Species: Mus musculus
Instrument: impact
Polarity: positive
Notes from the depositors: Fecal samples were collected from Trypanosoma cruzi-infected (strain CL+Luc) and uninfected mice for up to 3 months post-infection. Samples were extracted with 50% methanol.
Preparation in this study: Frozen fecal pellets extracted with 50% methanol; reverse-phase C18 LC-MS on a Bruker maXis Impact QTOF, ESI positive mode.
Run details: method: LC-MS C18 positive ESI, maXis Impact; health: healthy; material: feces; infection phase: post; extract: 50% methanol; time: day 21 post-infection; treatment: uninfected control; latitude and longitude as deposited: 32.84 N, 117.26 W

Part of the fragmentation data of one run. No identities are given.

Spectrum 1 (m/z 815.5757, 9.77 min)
mz,intensity
99.085,31
117.097,75
157.107,43
157.126,29
175.137,61
186.129,56
215.150,23
233.178,38
244.169,20
313.202,21
331.213,31
389.253,72
447.294,100
448.296,25
505.336,93
506.340,30
563.378,80
564.382,30
621.420,79
622.427,28
679.462,92
680.467,27
737.502,50
738.510,23
756.170,21
756.505,26
795.548,43
796.550,21

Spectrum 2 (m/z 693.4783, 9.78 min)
mz,intensity
99.085,42
115.081,33
117.096,79
133.092,71
157.126,39
175.137,65
177.116,30
186.129,29
233.179,43
349.188,37
380.248,31
389.249,81
409.271,35
418.257,41
433.281,34
438.286,31
447.291,100
448.297,33
476.295,48
505.332,99
534.337,32
563.374,85
607.403,33
621.414,54
622.422,32
639.399,34
665.449,30
679.462,60

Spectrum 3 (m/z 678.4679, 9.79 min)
mz,intensity
89.065,26
99.086,31
115.080,27
117.096,53
133.091,30
157.128,25
175.137,33
233.178,20
313.204,22
361.222,17
363.199,19
389.254,34
395.251,17
405.248,17
417.267,17
447.295,42
477.306,21
483.307,21
491.321,18
505.337,34
563.378,26
621.419,20
651.428,20
665.439,18
675.448,100
675.690,32
675.948,83
676.453,30

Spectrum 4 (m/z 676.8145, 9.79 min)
mz,intensity
87.050,27
99.086,38
115.081,48
117.096,100
133.091,47
157.126,53
175.136,71
233.178,43
389.253,48
419.260,29
433.279,37
447.294,84
491.321,28
505.336,47
541.351,33
563.380,44
593.389,28
607.406,32
621.419,43
653.412,31
673.110,36
673.448,84
673.782,82
673.958,58
674.118,47
674.207,61
674.455,53
674.711,29

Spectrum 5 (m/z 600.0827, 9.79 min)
mz,intensity
99.086,26
115.082,25
117.095,61
157.127,32
175.138,57
186.128,27
233.180,39
313.201,35
331.212,31
361.223,42
366.232,32
371.241,23
389.254,73
395.256,31
409.274,27
419.262,59
424.277,41
447.296,100
448.298,29
453.296,39
477.305,56
482.316,32
505.334,68
535.347,36
563.375,68
593.384,40

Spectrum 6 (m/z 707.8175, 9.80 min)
mz,intensity
99.086,32
115.080,32
117.097,75
133.090,37
157.127,33
175.137,49
186.129,31
233.179,43
313.202,28
371.241,27
389.253,50
393.211,50
411.250,45
440.272,59
447.294,100
451.253,24
469.297,34
498.314,41
505.336,79
527.333,36
556.357,27
563.377,74
567.341,31
621.422,58
622.422,31
679.464,54
680.465,26
683.421,53

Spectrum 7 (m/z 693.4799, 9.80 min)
mz,intensity
87.050,28
99.085,31
117.096,78
133.090,31
157.127,33
175.136,60
186.128,27
331.208,27
349.187,47
360.216,27
380.248,27
389.250,100
409.269,30
418.255,39
438.289,29
447.290,91
448.292,39
476.299,43
505.332,94
506.335,31
534.340,30
563.371,75
564.378,28
581.354,29
621.417,73
622.418,36
639.392,31
679.462,61

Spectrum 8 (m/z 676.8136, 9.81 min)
mz,intensity
89.065,33
99.085,35
115.081,30
117.096,100
133.091,29
157.126,35
175.137,77
233.178,31
305.160,26
331.213,30
363.203,37
389.255,62
421.242,25
425.268,32
447.293,60
454.286,37
505.336,64
563.374,53
595.371,27
621.417,62
653.414,33
673.111,34
673.447,71
673.784,54
673.956,38
674.118,31
674.207,47
674.456,36

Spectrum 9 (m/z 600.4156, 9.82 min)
mz,intensity
117.095,69
157.126,25
175.137,38
186.128,25
313.203,38
331.209,24
361.223,35
371.243,25
380.250,28
389.254,100
395.254,22
409.772,25
419.266,51
424.275,40
438.294,22
447.296,80
448.299,28
453.293,38
453.796,24
477.304,40
482.316,22
505.335,75
511.337,29
535.345,39
540.360,31
563.381,76
593.389,38

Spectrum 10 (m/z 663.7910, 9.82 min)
mz,intensity
87.050,42
99.086,44
115.080,40
117.096,100
133.090,52
157.127,54
175.137,63
177.116,30
233.178,40
313.201,40
377.217,33
389.253,62
403.251,31
405.246,30
409.269,35
419.263,34
424.273,30
432.275,34
433.278,35
447.293,62
461.292,31
463.290,30
490.309,31
491.323,28
505.334,72
563.378,51
621.418,46
651.435,30

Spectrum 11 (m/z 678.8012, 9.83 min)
mz,intensity
115.080,24
117.096,70
133.091,29
157.127,33
175.137,68
186.129,28
233.177,33
305.158,25
313.203,44
363.203,29
389.252,74
396.245,37
409.271,40
421.240,24
425.265,42
447.296,100
448.298,25
454.285,39
483.308,39
491.319,25
505.336,60
512.329,40
541.349,32
563.379,71
621.418,70
653.408,36
675.452,49
675.947,53

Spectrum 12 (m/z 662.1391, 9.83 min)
mz,intensity
87.050,35
99.086,34
115.082,25
117.096,100
133.090,58
157.126,44
175.138,69
177.117,30
233.179,39
380.246,26
389.254,42
403.248,26
419.263,26
432.271,25
433.278,33
435.257,29
447.297,58
461.291,25
493.303,29
505.336,68
519.331,24
563.376,48
607.403,27
609.384,32
621.420,48
658.773,62
659.106,48
659.441,33

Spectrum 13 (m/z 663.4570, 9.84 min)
mz,intensity
87.050,31
99.086,48
117.096,100
133.091,46
157.127,37
175.136,68
233.177,36
313.200,33
331.211,28
374.233,29
375.236,36
377.217,37
380.250,28
389.253,67
403.250,37
409.272,33
432.274,43
435.260,31
438.293,29
447.295,91
461.293,31
490.316,40
491.322,30
493.298,28
505.337,72
519.334,39
563.378,68
621.421,57

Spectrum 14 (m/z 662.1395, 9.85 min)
mz,intensity
99.084,42
115.080,39
117.096,100
133.091,45
151.089,34
157.124,35
175.138,77
177.118,33
233.178,39
313.204,36
374.227,35
377.217,41
389.254,88
403.250,44
433.280,34
435.258,34
438.289,43
447.293,97
461.295,45
505.336,73
519.335,35
548.354,36
549.362,34
563.378,90
609.386,43
621.418,61
658.774,56
659.106,65

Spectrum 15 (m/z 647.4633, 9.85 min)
mz,intensity
87.050,56
89.064,48
115.081,38
117.096,89
157.127,56
175.137,78
177.119,42
313.201,47
331.211,36
333.193,36
361.222,36
389.255,65
391.234,41
419.264,47
433.275,40
447.295,71
463.290,42
477.303,41
505.334,69
535.343,36
563.376,43
593.392,45
621.419,57
623.407,44
644.096,89
644.429,100
644.766,61
645.102,39

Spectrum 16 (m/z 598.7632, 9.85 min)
mz,intensity
99.084,44
115.079,42
117.097,43
175.139,43
233.177,24
313.205,42
331.214,35
361.220,33
366.233,23
371.241,28
375.236,36
380.252,29
389.253,65
390.257,22
395.254,43
419.265,47
424.279,40
447.295,100
453.292,36
477.303,29
482.318,36
505.335,83
535.346,23
540.362,34
563.379,53
593.387,36
595.397,50
596.417,35

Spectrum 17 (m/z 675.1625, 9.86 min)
mz,intensity
99.085,7
115.080,10
117.096,19
133.090,9
157.126,8
175.137,16
233.178,8
305.161,7
313.201,8
363.202,9
389.254,18
409.271,7
425.266,10
447.294,24
454.287,10
483.308,8
505.336,23
512.324,8
537.322,7
541.348,10
563.378,15
621.420,19
649.106,9
649.440,10
653.410,8
672.775,88
673.112,100
673.446,72

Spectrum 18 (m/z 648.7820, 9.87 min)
mz,intensity
87.050,32
89.066,37
99.086,41
115.080,45
117.096,100
133.091,31
157.126,46
175.137,54
177.117,33
233.179,37
313.202,31
389.252,58
391.232,42
409.268,32
410.260,31
439.281,33
447.296,89
449.274,36
468.300,42
491.323,32
497.321,32
505.339,79
507.313,31
563.379,61
565.361,37
607.403,32
621.421,64
623.397,39

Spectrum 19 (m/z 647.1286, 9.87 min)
mz,intensity
87.050,37
108.091,32
117.095,84
133.091,41
157.126,36
175.137,87
233.178,33
313.202,40
331.215,34
333.194,32
381.241,32
389.252,77
391.232,42
433.281,44
439.281,40
447.295,100
449.273,40
468.300,32
505.337,91
507.316,37
563.378,73
565.360,31
621.418,57
623.402,46
637.411,32
643.758,36
644.096,67
644.429,46

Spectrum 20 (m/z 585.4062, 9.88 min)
mz,intensity
117.096,46
157.126,40
175.136,44
233.182,26
331.215,27
357.223,27
373.241,26
375.242,56
389.253,100
402.264,34
409.263,33
431.285,45
433.280,73
438.289,39
447.294,90
460.306,52
489.320,26
491.319,43
505.338,77
549.363,53
563.377,50
582.369,34
582.868,30
583.881,32

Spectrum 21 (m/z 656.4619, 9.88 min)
mz,intensity
99.086,30
115.080,30
117.096,100
133.091,38
157.126,41
175.137,67
233.177,37
313.203,33
371.243,28
377.215,38
389.253,76
435.257,34
438.288,26
447.296,81
490.312,26
505.336,73
551.339,26
563.375,52
609.382,33
621.419,54
634.096,27
634.429,25
653.425,51
653.676,37
653.763,29
653.932,35
654.179,25
654.434,31

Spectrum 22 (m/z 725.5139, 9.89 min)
mz,intensity
87.050,25
89.065,28
99.085,47
115.080,50
117.095,86
133.090,61
157.127,51
175.137,79
177.117,29
233.180,36
361.219,26
391.234,37
405.252,27
419.264,31
439.279,26
446.284,27
447.293,27
463.287,26
505.327,25
521.328,27
651.427,26
653.408,28
721.812,63
722.148,100
722.482,100
722.815,74
723.143,34
723.476,44

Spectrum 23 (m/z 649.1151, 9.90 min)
mz,intensity
99.085,28
115.080,31
117.096,88
157.109,27
157.127,33
175.137,48
313.201,31
331.213,29
371.243,25
380.247,29
381.238,29
389.253,71
391.232,34
409.271,37
410.260,38
438.288,26
439.282,48
447.294,100
449.274,42
468.302,43
497.321,36
505.335,73
507.319,32
526.345,28
563.379,66
565.354,34
621.416,55
623.403,42

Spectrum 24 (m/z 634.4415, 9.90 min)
mz,intensity
87.050,21
117.096,50
157.127,19
175.138,34
186.128,19
233.177,21
331.213,25
347.206,23
389.256,42
405.248,22
409.271,19
417.268,23
438.287,25
446.290,27
447.294,56
448.299,19
463.291,29
475.311,22
477.306,21
504.331,21
505.335,49
563.378,45
579.375,22
621.418,39
631.412,86
631.663,100
631.917,83
632.165,38

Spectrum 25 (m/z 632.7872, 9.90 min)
mz,intensity
87.050,34
99.087,32
115.080,34
117.096,87
157.128,40
175.138,69
233.177,44
331.213,33
388.246,41
389.253,82
405.246,48
417.266,37
433.275,38
438.290,35
446.285,31
447.296,100
463.290,39
475.308,44
477.303,31
491.322,31
504.326,40
505.336,87
563.376,68
579.368,30
621.419,64
629.426,66
629.756,50
630.093,37

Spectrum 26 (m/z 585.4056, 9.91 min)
mz,intensity
115.079,31
117.096,34
157.125,28
175.137,43
313.203,28
317.195,32
331.212,42
375.237,61
380.243,35
389.251,77
431.281,33
431.785,39
433.279,66
447.295,100
460.301,42
460.811,31
467.310,32
489.325,40
491.318,53
505.336,75
518.341,36
549.359,48
563.383,49
582.369,65
582.869,32
583.893,39

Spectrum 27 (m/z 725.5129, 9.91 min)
mz,intensity
87.050,23
89.065,33
99.086,32
115.081,30
117.096,94
133.090,34
157.127,46
166.096,19
175.138,65
177.116,33
233.177,34
371.240,19
393.215,20
447.292,36
451.253,20
468.301,20
505.334,45
563.375,35
607.400,20
621.422,22
679.459,33
709.469,20
721.810,91
722.144,100
722.480,83
722.814,53
723.148,29
723.470,48

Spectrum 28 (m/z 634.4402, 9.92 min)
mz,intensity
87.050,28
99.086,28
117.096,76
157.128,28
175.137,50
313.203,30
347.206,24
380.247,33
388.247,31
389.253,72
405.248,39
409.270,41
417.265,31
438.291,29
446.284,38
447.295,100
448.296,27
463.288,42
467.310,28
475.307,34
505.336,67
563.376,57
579.372,31
621.418,53
631.412,45
631.663,57
631.915,49
632.166,30

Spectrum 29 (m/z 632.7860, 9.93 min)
mz,intensity
115.080,32
117.096,84
157.127,33
175.137,57
186.127,27
233.180,32
313.201,33
331.210,23
347.208,37
388.247,38
389.254,69
405.246,44
409.269,28
417.266,32
438.290,27
446.287,33
447.295,100
448.296,24
463.289,50
467.311,25
475.310,35
504.329,27
505.335,86
521.330,40
563.377,66
579.371,41
607.402,24
621.420,68

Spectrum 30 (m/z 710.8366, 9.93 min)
mz,intensity
87.050,23
89.065,22
99.086,30
115.080,33
117.095,73
133.090,45
157.127,41
175.137,42
177.116,22
389.249,32
446.289,21
447.292,32
449.274,20
461.293,23
491.322,24
505.330,38
535.343,21
563.374,26
607.403,21
609.380,20
621.415,29
679.460,26
695.457,21
707.134,31
707.469,100
707.805,73
708.140,45
708.467,30

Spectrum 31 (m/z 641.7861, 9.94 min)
mz,intensity
99.087,29
115.081,35
117.096,100
133.091,32
157.127,35
175.136,62
177.117,30
233.179,40
313.203,27
331.211,29
333.191,30
380.248,36
389.253,78
391.232,30
409.268,29
410.259,37
447.295,92
449.275,46
468.303,27
505.335,74
507.317,36
563.379,71
619.414,38
619.751,39
621.420,50
623.396,30
638.909,30
639.755,27

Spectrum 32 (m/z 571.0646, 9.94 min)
mz,intensity
81.036,19
117.096,60
157.127,18
186.129,21
233.178,33
313.199,37
331.214,26
351.231,20
371.241,53
380.249,27
389.256,100
409.270,70
438.291,33
447.296,98
448.303,33
458.808,16
467.304,27
496.333,33
503.330,16
505.336,82
506.334,24
561.360,18
563.376,65

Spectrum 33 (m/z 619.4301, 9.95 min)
mz,intensity
87.050,33
115.080,31
117.096,77
157.126,49
175.137,68
233.177,35
361.221,41
380.249,35
389.253,80
390.259,31
395.255,36
409.271,32
419.262,60
424.277,42
429.284,28
447.294,100
453.294,44
477.305,40
482.318,43
505.338,86
511.335,33
535.346,38
563.376,79
564.382,31
593.389,39

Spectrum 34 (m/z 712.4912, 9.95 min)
mz,intensity
87.050,40
99.087,58
115.081,41
117.096,100
133.090,56
157.126,46
175.138,88
177.118,37
186.127,29
233.178,45
349.187,37
375.236,29
389.253,54
418.258,42
433.279,42
447.289,89
476.301,41
491.317,40
505.334,82
534.337,38
563.373,61
564.377,29
621.411,58
639.399,31
653.405,30
679.460,59
697.434,34
710.484,29

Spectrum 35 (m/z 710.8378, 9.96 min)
mz,intensity
87.049,29
99.085,37
115.081,33
117.096,96
133.091,53
157.127,36
175.137,74
177.117,28
233.179,42
349.186,25
389.253,51
409.269,22
425.266,28
438.288,24
447.289,70
476.300,25
505.334,45
534.343,23
563.375,59
621.417,57
639.394,30
679.461,44
697.435,36
707.133,78
707.470,100
707.802,65
708.138,43
708.463,25

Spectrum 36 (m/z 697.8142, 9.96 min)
mz,intensity
99.086,70
115.080,46
117.096,90
133.091,78
157.126,76
175.137,100
177.117,62
389.250,69
410.259,52
419.262,45
424.273,73
433.282,49
447.293,83
468.304,46
477.302,51
505.335,74
535.348,47
541.349,51
563.377,60
621.425,61
637.413,58
651.429,53
679.459,58
681.443,48
695.462,82
695.725,61
695.968,58
696.216,79

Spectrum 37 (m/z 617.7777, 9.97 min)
mz,intensity
99.085,27
115.081,28
117.096,68
157.127,28
175.136,67
233.178,23
313.202,31
331.209,33
361.223,32
371.242,28
389.254,97
395.251,33
409.270,34
419.263,53
424.276,33
429.286,25
447.294,100
453.297,32
477.305,63
482.315,36
505.336,83
535.346,41
563.379,60
593.388,48
614.743,27
615.416,27
615.670,23

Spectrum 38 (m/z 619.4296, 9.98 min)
mz,intensity
87.049,23
99.086,25
115.079,24
117.095,61
175.137,46
313.200,30
331.211,27
361.221,33
371.241,23
380.250,27
389.254,77
395.254,44
409.270,33
419.264,48
424.277,45
438.289,25
447.295,100
448.298,30
453.295,49
453.799,25
477.306,43
482.318,35
482.819,27
505.335,77
535.348,32
540.357,23
563.378,69
593.387,54

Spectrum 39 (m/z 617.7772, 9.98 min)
mz,intensity
99.086,29
115.080,26
117.096,68
157.128,31
175.137,48
233.179,37
313.201,27
331.211,26
361.222,37
371.242,27
380.251,28
389.254,85
395.257,26
419.265,58
424.275,52
438.289,24
447.296,100
453.296,40
453.795,26
477.304,44
482.319,35
505.337,69
511.340,26
511.838,25
535.349,45
563.376,53
593.389,48
615.415,26

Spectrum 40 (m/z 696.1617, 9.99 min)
mz,intensity
87.050,33
89.065,27
99.086,43
115.080,42
117.095,90
133.091,47
157.127,53
175.137,63
177.116,29
233.178,41
363.205,31
389.254,59
409.268,29
447.294,75
454.287,34
483.307,31
491.319,28
505.335,61
541.351,27
563.374,42
607.404,29
621.420,45
653.406,30
679.462,52
692.460,53
692.795,100
693.129,74
693.462,48

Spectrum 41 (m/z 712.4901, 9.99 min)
mz,intensity
99.086,24
115.080,21
117.096,69
133.091,22
157.128,32
175.137,48
186.129,23
233.178,30
331.210,28
349.185,46
360.215,25
389.251,71
407.226,30
409.272,24
418.258,40
447.290,100
476.299,41
505.330,83
506.336,26
534.340,29
563.373,66
581.352,24
592.386,21
621.418,81
639.395,25
679.459,60
680.461,27
697.437,35

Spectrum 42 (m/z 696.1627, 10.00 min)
mz,intensity
99.086,38
117.096,100
133.090,40
157.127,37
175.137,71
186.130,30
233.179,32
363.202,33
371.244,29
380.249,37
389.255,67
396.245,28
421.243,28
425.262,30
447.295,93
454.288,40
483.307,41
505.335,69
537.327,31
563.376,71
595.371,29
621.419,70
653.408,36
679.463,64
692.457,60
692.794,98
693.129,77
693.460,45

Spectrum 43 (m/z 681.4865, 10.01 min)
mz,intensity
99.085,32
115.080,33
117.096,100
133.091,46
151.090,34
157.127,48
175.138,84
233.180,53
389.254,47
409.272,32
417.264,37
419.264,34
433.278,33
447.295,74
453.298,35
490.315,34
491.321,34
505.334,52
563.377,41
621.422,53
667.426,37
678.123,60
678.453,78
678.787,34
678.946,48
679.196,57
679.454,85
679.698,32

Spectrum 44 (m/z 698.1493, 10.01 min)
mz,intensity
99.085,38
117.096,87
133.091,49
157.127,41
175.137,56
233.178,34
313.200,33
363.205,41
380.249,42
389.254,83
396.244,41
409.269,39
425.264,56
438.289,38
447.296,100
454.286,64
483.307,64
496.337,33
505.337,84
512.329,41
512.832,35
541.349,43
563.377,63
595.366,33
621.421,71
653.411,46
679.461,58
696.221,47

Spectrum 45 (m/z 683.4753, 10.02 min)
mz,intensity
87.050,41
99.086,39
117.096,90
133.091,63
157.127,45
175.138,78
233.178,44
377.218,43
389.253,92
403.250,47
409.270,39
432.271,41
433.279,44
435.262,36
438.291,38
447.295,100
461.291,51
490.315,49
491.323,41
505.337,81
519.335,52
548.356,42
563.376,70
621.418,77
667.425,42
679.462,70
680.464,37
681.455,39

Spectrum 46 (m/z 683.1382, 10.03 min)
mz,intensity
87.050,45
99.085,47
115.080,41
117.096,95
133.090,42
151.090,41
157.127,49
175.137,65
186.128,49
377.217,42
380.249,43
389.254,86
403.251,42
409.269,49
432.272,46
433.279,37
435.258,44
438.292,42
447.294,100
461.295,61
490.316,54
505.336,84
519.335,47
563.376,80
621.421,69
667.427,58
679.458,72
680.467,45

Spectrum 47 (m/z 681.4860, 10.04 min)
mz,intensity
99.085,39
117.096,100
133.091,53
157.127,48
175.138,89
233.179,50
319.175,36
377.218,41
380.249,37
389.253,67
403.251,36
409.270,34
432.271,35
435.258,37
438.291,38
447.295,91
461.293,42
490.314,44
491.322,33
505.336,83
519.333,39
563.377,68
621.421,76
667.424,47
677.785,49
678.119,93
678.452,93
679.454,85

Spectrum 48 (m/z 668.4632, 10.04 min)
mz,intensity
99.086,60
115.081,37
117.096,100
157.128,45
175.137,72
233.180,37
389.255,56
409.269,33
410.261,40
417.268,34
419.264,43
424.276,36
433.282,33
438.290,35
447.296,69
453.298,37
467.311,33
468.299,38
477.306,34
482.315,34
497.324,36
505.338,58
507.317,33
563.377,45
593.387,36
621.421,64
651.426,33
665.445,42

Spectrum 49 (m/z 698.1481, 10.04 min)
mz,intensity
99.086,3
115.081,4
117.096,8
133.091,3
175.138,6
186.128,4
331.211,4
363.204,5
380.250,4
389.253,6
396.247,5
409.270,5
425.264,5
447.296,9
454.286,4
483.308,5
505.336,10
512.331,5
512.829,3
541.350,4
563.380,6
595.370,3
621.419,7
653.415,4
679.461,7
695.973,4
696.222,4
698.139,100

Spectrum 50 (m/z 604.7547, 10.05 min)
mz,intensity
81.038,26
99.086,22
115.081,23
117.096,52
157.127,35
175.137,52
313.202,23
331.212,28
373.244,27
375.239,45
380.250,23
389.256,76
402.261,37
409.270,35
431.280,32
431.790,24
433.280,63
438.294,33
447.296,100
448.302,24
460.301,40
489.323,39
491.324,47
505.336,71
506.336,23
547.363,25
549.361,37
563.382,66

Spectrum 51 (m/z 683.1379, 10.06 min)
mz,intensity
99.085,36
117.096,82
133.091,44
151.090,35
157.125,33
175.137,59
377.214,47
380.250,35
389.253,84
403.252,46
409.269,36
432.273,65
432.773,31
435.257,35
438.291,43
447.294,97
461.292,55
467.311,32
490.314,55
505.336,100
519.335,37
551.337,33
563.377,71
577.378,32
609.382,36
621.419,63
667.426,48
679.459,80
